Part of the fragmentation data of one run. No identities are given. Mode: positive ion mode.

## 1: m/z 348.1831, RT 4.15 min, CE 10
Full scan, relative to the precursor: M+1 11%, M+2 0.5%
s >30% | 123.0422 293.1862 222.1135
m 10-30% | 223.1154 124.0455
w <10% | 266.1651 348.1809 163.0393 149.0596 223.0571 294.1899 143.1820 164.0678 253.8105

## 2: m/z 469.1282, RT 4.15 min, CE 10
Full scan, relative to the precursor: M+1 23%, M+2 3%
s >30% | 469.1306
w <10% | 149.0595 318.0811 422.0260 317.0804 429.9894 318.0706 298.0417 81.0269 260.9276 394.3912 415.8128 85.8725 179.0366

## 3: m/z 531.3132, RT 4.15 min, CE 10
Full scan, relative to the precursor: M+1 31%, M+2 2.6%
s >30% | 531.3156 457.9932 481.3743 317.0603 293.1856 528.6177 133.9756 310.7801 377.3240 394.7907 201.0300 266.0322 407.8730 354.2899

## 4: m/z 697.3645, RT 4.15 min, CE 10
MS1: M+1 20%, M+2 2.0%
s >30% | 697.3661 222.1102 514.3047
m 10-30% | 223.1113 294.1906 681.8323
w <10% | 224.1113 480.0865 177.0518 123.0426 293.1833 328.9041 400.9521 166.0585

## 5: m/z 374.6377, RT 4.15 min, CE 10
s >30% | 345.1233 293.1220 273.7982 346.4212 324.0252 223.1197 253.1293 293.0665
m 10-30% | 68.9268 69.0326 75.8719 125.8389 247.2401 309.0086

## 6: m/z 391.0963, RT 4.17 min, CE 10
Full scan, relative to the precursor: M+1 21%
s >30% | 391.0921 391.0986
m 10-30% | 373.0836 271.0243 364.1108 196.8880 149.0221 74.0709 215.0505 90.8894 338.2938

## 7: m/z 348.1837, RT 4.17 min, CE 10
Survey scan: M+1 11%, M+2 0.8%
s >30% | 123.0427 181.0441 222.1116 101.0601 239.0600 167.0344 70.1000
m 10-30% | 114.1502 64.9919 313.7810 338.1531

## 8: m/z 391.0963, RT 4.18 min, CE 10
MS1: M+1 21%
s >30% | 391.1007
m 10-30% | 167.9706 137.0462 75.0007 269.8335 294.7042 362.2342 387.0320 75.9909 137.9252 347.0011

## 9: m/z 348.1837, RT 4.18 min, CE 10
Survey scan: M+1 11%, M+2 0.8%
s >30% | 307.0275 308.1088 306.7308 130.1208 165.8629

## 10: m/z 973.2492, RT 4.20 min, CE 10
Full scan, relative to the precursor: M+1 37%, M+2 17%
s >30% | 973.2521
m 10-30% | 875.9869 399.9852 792.4976 802.4688 708.0719 378.6580
w <10% | 289.7917 891.8402 787.6301 156.0831 65.9128 146.0544 253.8100

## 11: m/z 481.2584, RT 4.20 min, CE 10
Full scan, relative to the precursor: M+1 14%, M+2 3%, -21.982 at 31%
s >30% | 481.2559
m 10-30% | 397.2261
w <10% | 394.9747 368.8689 466.7602 84.0476 78.9265 385.3726 411.4149

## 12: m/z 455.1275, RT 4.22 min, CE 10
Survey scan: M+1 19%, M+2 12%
s >30% | 455.1293
w <10% | 201.9419 172.0855 321.3237 87.1206 135.0842 308.6705 91.9763 148.1936 251.9414 272.8745 356.8672 216.9819 128.1490

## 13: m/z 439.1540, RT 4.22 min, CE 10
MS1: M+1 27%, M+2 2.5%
s >30% | 439.1525
w <10% | 419.6792 410.2817 82.0085 84.9512 400.9940 174.0883 415.3785 391.7611 226.2278 274.1038 317.0598 402.9503 289.0495

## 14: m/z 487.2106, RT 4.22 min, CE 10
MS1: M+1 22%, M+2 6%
s >30% | 487.2122 333.0773
m 10-30% | 334.0737
w <10% | 302.1031 335.0900 246.0082 111.0444 289.0890 228.0393 289.0720 202.8351 411.1446 287.0707 392.7353

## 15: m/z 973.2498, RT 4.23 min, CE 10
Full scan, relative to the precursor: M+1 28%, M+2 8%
s >30% | 973.2533 683.5507 956.2056
m 10-30% | 962.2021 607.1048 608.4844 598.0574 942.2209 477.1323 868.1282 918.8394 955.2599 951.2571 296.8957

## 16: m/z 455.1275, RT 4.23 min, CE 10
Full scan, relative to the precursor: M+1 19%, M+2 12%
s >30% | 455.1250
m 10-30% | 113.0584
w <10% | 200.9862 189.9486 306.1550 441.1729 189.0008 254.8317 375.9409 252.9839 217.8073 311.9371 66.0381 59.9272

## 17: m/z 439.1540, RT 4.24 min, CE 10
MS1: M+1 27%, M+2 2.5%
s >30% | 439.1533
w <10% | 398.9921 139.8175 271.9751 401.1836 326.9427 179.0492 165.9660 229.2078 396.0900

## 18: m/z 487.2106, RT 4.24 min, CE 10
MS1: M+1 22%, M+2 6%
s >30% | 487.2116
m 10-30% | 333.0726
w <10% | 335.0929 347.0269 333.0842 184.9865 316.0768 395.9037 313.7172 237.0033 157.9643 217.0790 317.0642 312.0330

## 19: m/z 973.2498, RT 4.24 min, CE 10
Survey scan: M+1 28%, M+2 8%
s >30% | 973.2466
m 10-30% | 501.1008 955.2668 563.4844 811.1925
w <10% | 519.1104 890.9878 267.8282 546.0089 250.9434 264.0475 331.9692 382.1718 787.4924

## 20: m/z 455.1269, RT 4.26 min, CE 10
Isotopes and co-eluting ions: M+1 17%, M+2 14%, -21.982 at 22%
s >30% | 455.1251 415.1915 435.9984 279.1899 313.0844 356.9662 390.1364 320.9834 367.9880
m 10-30% | 374.3589 429.8094 126.9464 268.0446 293.1760

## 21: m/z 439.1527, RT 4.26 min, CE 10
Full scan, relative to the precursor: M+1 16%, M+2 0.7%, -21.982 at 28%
s >30% | 439.1551
m 10-30% | 397.9881 356.9675 358.9648 406.1155 317.0607 374.9799 401.9700
w <10% | 218.0484 254.9671 54.0452 99.9184 177.0959 238.2762

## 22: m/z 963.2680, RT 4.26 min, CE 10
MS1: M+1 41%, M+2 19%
s >30% | 317.0638 963.2635 318.0671
m 10-30% | 802.2279 801.2112 479.1107
w <10% | 657.9956 817.7284 953.9321 803.2190 543.9745 533.7029 331.0771 518.0149

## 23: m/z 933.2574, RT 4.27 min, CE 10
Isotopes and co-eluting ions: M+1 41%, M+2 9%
s >30% | 933.2538 317.0619
m 10-30% | 771.2031 479.1111 318.0664
w <10% | 772.2122 773.2124 480.1141 318.0789 321.9591 631.0858 803.3431 833.4406 100.9062

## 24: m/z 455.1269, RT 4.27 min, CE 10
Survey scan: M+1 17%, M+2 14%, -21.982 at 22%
s >30% | 356.9657 377.9693 415.1856 374.4385 455.1282 373.9712
m 10-30% | 103.0256 324.9383 122.9085 167.2040 332.3502 440.7491 84.9657

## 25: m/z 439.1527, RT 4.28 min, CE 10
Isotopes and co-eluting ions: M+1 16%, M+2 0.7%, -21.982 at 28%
s >30% | 356.9668 409.8959 439.1554 245.0427 374.9737 277.1000 311.8037
m 10-30% | 356.9583 224.9608 112.8695 231.0889 396.9843 397.0120 349.0170

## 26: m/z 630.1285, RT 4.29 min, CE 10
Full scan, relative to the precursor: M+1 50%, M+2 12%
s >30% | 331.0975 630.1323 303.0483
m 10-30% | 325.0281 324.0127 340.9921 428.4777 323.0163 476.5727 71.0480 577.3136
w <10% | 485.0316 512.5766 359.0013

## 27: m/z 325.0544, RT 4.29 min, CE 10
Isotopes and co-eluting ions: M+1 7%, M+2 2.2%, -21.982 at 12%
s >30% | 208.0157 287.0042 303.0466 181.8736 98.9736 160.0941 172.2178 99.1292 248.7424 135.8770 165.1478 182.9953 257.1891 84.0977

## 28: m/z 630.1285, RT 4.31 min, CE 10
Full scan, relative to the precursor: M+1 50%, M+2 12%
s >30% | 331.0945 303.0490 630.1287 331.1012 303.0438 487.0801 325.0550
m 10-30% | 343.9324 401.0139 304.9357 564.1101 623.4608 124.9890 556.9265

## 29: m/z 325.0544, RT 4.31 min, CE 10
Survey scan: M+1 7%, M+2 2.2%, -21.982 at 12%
s >30% | 228.0175 239.9581 285.0044 167.0004 304.0459 303.0426 192.9238 257.0413 288.3556 93.9898 94.1254 130.1158 186.8089 213.2355

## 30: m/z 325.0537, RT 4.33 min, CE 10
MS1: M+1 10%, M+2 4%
s >30% | 305.0523 174.9690 249.8483 224.8266 161.0198

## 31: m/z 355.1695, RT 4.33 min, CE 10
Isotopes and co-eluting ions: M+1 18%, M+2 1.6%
s >30% | 355.1642 267.2123 201.0342
m 10-30% | 355.1719 203.0509 174.8038 219.9739 196.0967 240.9153
w <10% | 301.0808

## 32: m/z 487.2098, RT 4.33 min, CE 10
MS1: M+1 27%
s >30% | 487.2093
w <10% | 175.9647 369.1465 485.0371 215.9422 317.8277 381.7689 280.1895 327.1345 425.1405 277.0114 291.1921 240.7987 320.7791

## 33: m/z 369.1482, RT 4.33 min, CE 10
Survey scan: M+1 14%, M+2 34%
s >30% | 369.1465
m 10-30% | 135.0477 208.0580 227.0273 207.1003 310.1140 179.0320 171.8559 209.8640
w <10% | 113.9856 122.8681 191.8946 304.0230 341.9918

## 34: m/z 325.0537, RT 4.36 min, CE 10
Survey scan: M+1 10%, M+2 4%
s >30% | 245.8625 269.0421 199.0039 107.0843 286.0054 307.2133 112.8997 303.0462 307.1379 81.8977 288.8549

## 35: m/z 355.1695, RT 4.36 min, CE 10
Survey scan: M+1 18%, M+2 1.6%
s >30% | 355.1698
w <10% | 158.0828 340.7157 345.0498 327.1131 79.0493 286.0739 303.9982 86.9942 298.3633 293.9473 72.9055 82.1113 131.1099

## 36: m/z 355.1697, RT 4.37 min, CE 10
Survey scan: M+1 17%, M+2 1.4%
s >30% | 355.1704
w <10% | 276.0304 340.6904 350.3391 215.1678 328.1828 177.0993 207.1378 276.0230 302.1822 338.3660 131.8920 153.8417 226.9812

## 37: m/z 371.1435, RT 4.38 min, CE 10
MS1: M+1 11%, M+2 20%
s >30% | 179.0321 205.9674 298.8228
m 10-30% | 227.0036 309.3027 173.8134 272.0402 52.9301 210.1759 234.0460 178.0215 95.0529 314.8541 286.9381

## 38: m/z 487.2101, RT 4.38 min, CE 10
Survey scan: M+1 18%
s >30% | 487.2114
m 10-30% | 412.3182 325.0294 171.1148 385.9479 334.0819 333.0810 324.6666 202.9483 285.0044 306.2278 445.9791
w <10% | 407.1220 435.2670

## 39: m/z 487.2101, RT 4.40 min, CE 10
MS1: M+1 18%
s >30% | 487.2077 398.1333 324.0203
m 10-30% | 477.9262 110.9726 296.9222 403.1523 333.0771 232.9598 471.7812 325.0293 428.6620 453.1781 326.0276

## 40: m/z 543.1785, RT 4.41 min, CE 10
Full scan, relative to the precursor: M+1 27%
s >30% | 543.1786
m 10-30% | 315.3674 414.8041 492.2952 511.8260 503.0459 535.0772 416.1105 443.7935 433.1048 434.0085
w <10% | 83.9775 465.2139 468.7443

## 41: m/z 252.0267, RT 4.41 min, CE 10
s >30% | 201.1540 89.9418 151.8940 159.0788 94.9593 181.1787 195.0971 71.0698 167.9809 71.0456 173.9468

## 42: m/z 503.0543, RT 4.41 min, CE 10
s >30% | 240.0529 469.7653 410.2931 303.0427 476.5199 161.0552 503.0619 214.0948 105.0664 311.1230 269.0385 323.1248 406.9819 439.7841

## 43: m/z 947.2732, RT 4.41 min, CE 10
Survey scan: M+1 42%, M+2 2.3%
s >30% | 331.0777 947.2706
m 10-30% | 332.0808 436.0401 785.2166 333.0839
w <10% | 928.2135 487.0856 493.4068 689.6842 499.8015 493.1146 317.0651 656.1229

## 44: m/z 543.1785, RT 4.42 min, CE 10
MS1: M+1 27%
s >30% | 543.1812 273.0334 387.0133
m 10-30% | 418.5129 536.2374 115.0369 466.1884 344.8936 356.9621 414.3148 458.0578 250.9977 525.8685 80.1149

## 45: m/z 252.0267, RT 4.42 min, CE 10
s >30% | 107.0846 179.9629 136.8216 198.1120 77.0874 201.9420

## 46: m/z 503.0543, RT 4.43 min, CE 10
s >30% | 137.0568 170.0172 97.8693 207.0701 389.1060 219.0047 412.8078 455.2612 373.7559 427.2882 445.2287 88.0925 111.9432 148.1920

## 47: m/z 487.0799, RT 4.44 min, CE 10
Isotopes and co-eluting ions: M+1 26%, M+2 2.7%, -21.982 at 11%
s >30% | 487.0783
m 10-30% | 346.1025 239.9610 423.2419 372.3228 314.6978 316.3877 325.0410 335.0898 325.0567 447.8356 334.0785
w <10% | 240.9730 313.0649

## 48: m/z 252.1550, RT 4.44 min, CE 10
s >30% | 252.1564
m 10-30% | 155.8592 151.0030 151.9066 149.0382
w <10% | 128.1032

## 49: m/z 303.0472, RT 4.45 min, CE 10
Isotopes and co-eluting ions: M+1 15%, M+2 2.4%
s >30% | 303.0457
m 10-30% | 229.0480 153.0176 285.0345
w <10% | 262.0626 172.0488 229.0768 197.0884 219.0314 257.0371 53.8991 140.1232 77.0375 99.9206

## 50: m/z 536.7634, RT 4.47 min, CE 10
s >30% | 536.7574 457.7045 389.8301 527.7571 458.2036 519.4883 326.2715 437.2801 315.2110 264.2273 296.9592 280.7180 529.2842
m 10-30% | 391.3764

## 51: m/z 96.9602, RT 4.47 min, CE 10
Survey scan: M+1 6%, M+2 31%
s >30% | 73.2901 68.9722 95.0384

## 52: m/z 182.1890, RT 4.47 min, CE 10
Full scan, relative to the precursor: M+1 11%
s >30% | 182.1872
m 10-30% | 156.1391 83.0847
w <10% | 57.9411 109.0996 149.0941 61.0361 135.8969 74.0630

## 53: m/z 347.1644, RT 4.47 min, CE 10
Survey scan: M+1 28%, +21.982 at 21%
s >30% | 347.1642 293.1856 223.0602 116.9461
m 10-30% | 242.0276 111.0570 249.8833 111.0221 170.8920 217.9638 281.0417

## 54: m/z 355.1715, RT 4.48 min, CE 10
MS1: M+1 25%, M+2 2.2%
s >30% | 199.1233 269.0599 213.0539 263.0677 272.8732
m 10-30% | 303.1320 168.2113 305.0778 111.9020 112.1066 148.0974 164.9362 52.9487 54.9090

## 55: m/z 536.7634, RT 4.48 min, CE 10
s >30% | 308.2548 147.0378 252.2296 141.0119 458.2059 477.7592 341.2142 338.1676 373.1793 446.8928
m 10-30% | 344.2820 394.2595 521.3107 431.1230

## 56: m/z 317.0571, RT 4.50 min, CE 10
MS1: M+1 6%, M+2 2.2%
s >30% | 216.9878 115.0525 226.2779 244.0283 210.9396 287.0482 61.9249 212.8716 278.8479 202.1097 259.8336 218.9555 164.0454 170.9988

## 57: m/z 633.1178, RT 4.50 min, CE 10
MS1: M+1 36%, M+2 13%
s >30% | 633.1159
m 10-30% | 387.1766 367.1366 325.0013 534.1576 193.0816 541.9929
w <10% | 115.9740 580.4890 67.8816 271.9522 589.9620 615.2664 134.9005

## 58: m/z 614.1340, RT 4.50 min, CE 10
s >30% | 331.0982 325.0032 287.0544
m 10-30% | 603.7369 580.9970 598.7315 455.1870 501.0057 331.0840 547.7585 614.1343 461.0822 309.0388 391.8141

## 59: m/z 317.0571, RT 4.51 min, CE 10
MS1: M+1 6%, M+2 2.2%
s >30% | 287.0544 212.0064 239.2558 135.1163 99.9359 155.9491
m 10-30% | 179.0147 207.8443 211.9795 299.8592 73.9821 154.8922

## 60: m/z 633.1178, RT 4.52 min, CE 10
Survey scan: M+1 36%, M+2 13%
s >30% | 633.1190 420.1582
m 10-30% | 449.4141 482.0526 468.9127 463.9341
w <10% | 64.0571 80.0589 206.0340 596.2931 246.1167 65.9672 134.1451 254.9329

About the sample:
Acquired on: Waters SYNAPT G2-S
